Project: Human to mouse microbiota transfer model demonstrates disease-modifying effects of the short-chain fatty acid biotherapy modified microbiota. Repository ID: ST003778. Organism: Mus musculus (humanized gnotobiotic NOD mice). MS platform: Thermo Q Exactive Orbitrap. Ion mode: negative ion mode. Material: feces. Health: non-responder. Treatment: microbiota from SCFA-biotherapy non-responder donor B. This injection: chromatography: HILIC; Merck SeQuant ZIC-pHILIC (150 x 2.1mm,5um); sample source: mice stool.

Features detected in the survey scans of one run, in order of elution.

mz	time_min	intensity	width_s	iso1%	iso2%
170.065	9.27	3.3e5	27	-	-
153.056	9.27	3.0e5	31	-	-
183.103	9.27	2.7e5	46	-	-
172.547	9.29	1.4e6	15	-	-
236.104	9.29	1.0e6	19	-	-
331.164	9.29	7.0e5	23	-	-
210.041	9.29	6.7e5	15	-	-
174.056	9.29	6.1e5	15	-	-
342.118	9.29	5.5e5	29	-	-
530.129	9.29	4.7e5	18	-	-
327.168	9.29	4.0e5	30	-	-
171.588	9.29	3.8e5	17	-	-
261.087	9.29	3.0e5	21	-	-
260.077	9.29	2.9e5	6	-	-
114.056	9.30	2.3e6	21	-	-
184.061	9.30	1.3e6	22	-	-
239.104	9.30	6.3e5	23	-	-
267.098	9.30	6.2e5	34	-	-
173.093	9.30	5.4e5	28	-	-
375.129	9.30	3.1e5	15	-	-
299.124	9.30	2.7e5	7	-	-
134.047	9.32	1.9e6	16	-	-
182.046	9.32	1.7e6	15	-	-
235.070	9.32	7.0e5	20	-	-
191.083	9.32	4.6e5	20	-	-
122.066	9.32	4.3e5	25	-	-
390.050	9.32	4.2e5	15	-	-
185.106	9.33	4.5e5	38	-	-
369.049	9.33	3.7e5	16	-	-
190.018	9.35	2.3e6	18	-	-
238.083	9.35	1.6e6	19	-	-
121.058	9.35	9.2e5	21	-	-
335.061	9.35	8.1e5	14	-	-
407.157	9.35	4.8e5	17	-	-
248.057	9.35	4.4e5	15	-	-
214.036	9.35	4.3e5	36	-	-
282.061	9.35	3.6e5	25	-	-
166.070	9.35	3.5e5	24	-	-
330.083	9.35	2.8e5	9	-	-
166.018	9.36	4.3e5	13	-	-
222.974	9.36	3.5e5	15	-	-
262.129	9.36	2.6e5	6	-	-
370.114	9.38	5.4e5	30	-	-
599.150	9.38	5.0e5	31	-	-
739.496	9.38	2.8e5	21	-	-
212.056	9.39	2.4e6	19	-	-
112.040	9.39	4.2e5	38	-	-
253.131	9.39	4.1e5	43	-	-
799.170	9.39	3.8e5	24	-	-
227.023	9.39	3.1e5	20	-	-
276.074	9.41	2.4e6	20	-	-
273.062	9.41	1.8e6	25	-	-
116.072	9.41	1.2e6	23	-	-
121.029	9.41	1.1e6	17	-	-
223.109	9.41	1.1e6	20	-	-
150.056	9.41	1.0e6	27	-	-
399.082	9.41	9.6e5	18	45	-
195.077	9.41	6.8e5	28	-	-
154.014	9.41	3.4e5	15	-	-
267.136	9.41	3.3e5	40	-	-
372.130	9.41	2.9e5	7	-	-
332.078	9.42	1.1e6	17	28	-
290.097	9.42	4.1e5	18	-	-
189.077	9.42	2.8e5	18	-	-
357.081	9.42	2.7e5	19	-	-
213.052	9.44	1.2e6	18	-	-
267.048	9.44	1.1e6	18	-	-
213.088	9.44	8.6e5	18	-	-
225.040	9.44	7.8e5	18	-	-
430.066	9.44	6.4e5	13	-	-
359.098	9.44	5.4e5	16	-	-
159.077	9.44	4.8e5	17	-	-
271.130	9.44	3.9e5	44	-	-
316.035	9.44	3.9e5	9	-	-
299.150	9.44	3.6e5	32	-	-
226.083	9.44	2.8e5	13	-	-
268.095	9.45	8.1e5	49	-	-
324.139	9.45	4.0e5	46	-	-
123.056	9.45	4.0e5	35	-	-
265.119	9.45	3.6e5	48	-	-
340.140	9.45	2.7e5	17	-	-
371.218	9.47	9.0e5	72	23	-
163.040	9.47	5.6e5	15	-	-
358.113	9.47	5.4e5	21	-	-
171.066	9.47	5.2e5	59	-	-
368.099	9.47	3.5e5	25	-	-
378.119	9.47	3.4e5	29	-	-
240.028	9.48	8.0e5	15	-	-
173.065	9.48	5.9e5	39	-	-
321.083	9.48	5.1e5	17	-	-
381.131	9.48	4.0e5	40	-	-
351.156	9.48	4.0e5	26	-	-
153.038	9.48	3.4e5	16	-	-
242.025	9.48	3.3e5	10	-	-
203.033	9.48	2.7e5	14	-	-
203.056	9.50	1.8e6	28	-	-
135.045	9.50	9.8e5	34	-	-
167.035	9.50	7.0e5	18	-	-
123.045	9.50	6.1e5	16	-	-
249.098	9.50	4.3e5	24	-	-
386.110	9.50	4.2e5	17	-	-
224.989	9.50	3.8e5	10	-	-
305.160	9.50	3.6e5	55	-	-
337.140	9.50	3.4e5	47	-	-
436.110	9.50	2.8e5	6	-	-
238.108	9.50	2.7e5	32	-	-
126.020	9.51	2.1e6	18	-	-
159.030	9.51	1.8e6	20	-	-
204.051	9.51	1.7e6	24	-	-
246.098	9.51	1.6e6	32	-	-
242.067	9.51	1.1e6	36	-	-
270.111	9.51	1.0e6	79	-	-
101.024	9.51	7.8e5	63	-	-
221.046	9.51	4.6e5	15	-	-
144.103	9.53	7.8e5	15	-	-
214.120	9.53	4.3e5	17	-	-
229.098	9.53	3.2e5	22	-	-
392.146	9.53	3.0e5	23	-	-
506.224	9.53	2.6e5	8	-	-
176.056	9.54	1.0e6	29	-	-
356.148	9.54	8.0e5	31	-	-
201.052	9.54	4.5e5	19	-	-
131.035	9.54	3.9e5	32	-	-
110.025	9.54	3.3e5	20	-	-
277.079	9.54	3.0e5	23	-	-
293.034	9.54	2.6e5	8	-	-
117.056	9.56	8.6e5	74	-	-
187.025	9.56	6.7e5	16	-	-
198.023	9.56	4.5e5	18	-	-
162.023	9.56	3.9e5	26	-	-
300.073	9.56	3.4e5	35	-	-
341.134	9.56	3.4e5	16	-	-
181.034	9.56	3.0e5	4	-	-
446.130	9.56	3.0e5	4	-	-
323.136	9.57	2.3e6	42	-	-
164.058	9.57	1.8e6	14	-	-
278.070	9.57	7.1e5	25	-	-
223.995	9.57	4.2e5	13	-	-
279.135	9.57	4.1e5	15	-	-
226.403	9.57	3.0e5	16	-	-
190.072	9.59	1.9e6	46	-	-
402.139	9.59	3.0e5	10	-	-
479.287	9.59	3.0e5	18	-	-
279.018	9.59	2.9e5	12	-	-
112.051	9.59	2.8e5	16	-	-
203.104	9.60	2.1e6	32	-	-
222.077	9.60	1.8e6	15	-	-
329.103	9.60	1.5e6	16	-	-
133.051	9.60	1.3e6	35	-	-
307.130	9.60	1.1e6	18	-	-
302.088	9.60	8.1e5	48	-	-
233.012	9.60	4.4e5	13	-	-
306.097	9.60	3.6e5	33	-	-
178.018	9.60	3.6e5	13	-	-
335.125	9.60	2.7e5	7	-	-
107.050	9.60	2.6e5	10	-	-
180.981	9.62	3.0e5	22	-	-
209.056	9.62	2.8e5	8	-	-
236.068	9.62	2.6e5	20	-	-
253.217	9.62	2.6e5	17	-	-
164.048	9.63	5.7e5	13	-	-
308.135	9.63	4.6e5	12	-	-
188.056	9.65	1.0e6	25	-	-
246.061	9.65	3.7e5	19	-	-
110.958	9.65	3.4e5	12	-	-
262.130	9.65	3.4e5	20	-	-
206.013	9.66	4.9e5	17	-	-
276.051	9.66	4.2e5	26	-	-
320.080	9.66	3.9e5	34	-	-
301.139	9.66	2.8e5	5	-	-
273.087	9.68	5.2e5	12	-	-
385.256	9.68	4.1e5	29	-	-
186.041	9.68	3.8e5	35	-	-
191.020	9.68	2.7e5	15	-	-
160.061	9.69	2.2e6	35	-	-
236.056	9.69	7.5e5	19	-	-
198.088	9.69	6.9e5	31	-	-
387.141	9.69	6.3e5	62	-	-
216.060	9.69	5.8e5	26	-	-
412.055	9.69	4.3e5	13	-	-
291.072	9.69	3.3e5	28	-	-
231.124	9.71	1.9e6	33	12	-
191.002	9.71	1.1e6	14	-	-
176.986	9.71	6.7e5	14	-	-
342.167	9.71	6.0e5	50	-	-
291.098	9.71	4.8e5	14	-	-
207.029	9.71	4.2e5	14	-	-
389.155	9.71	3.9e5	16	-	-
356.099	9.71	3.5e5	44	-	-
256.119	9.71	3.3e5	15	-	-
143.071	9.71	3.0e5	36	-	-
261.098	9.72	5.1e5	55	-	-
207.013	9.72	4.6e5	9	-	-
298.093	9.72	4.2e5	40	-	-
220.036	9.72	3.5e5	22	-	-
315.120	9.74	6.4e5	34	-	-
477.129	9.74	4.7e5	11	-	-
342.132	9.74	3.5e5	16	-	-
281.088	9.74	2.8e5	23	-	-
383.156	9.74	2.7e5	32	-	-
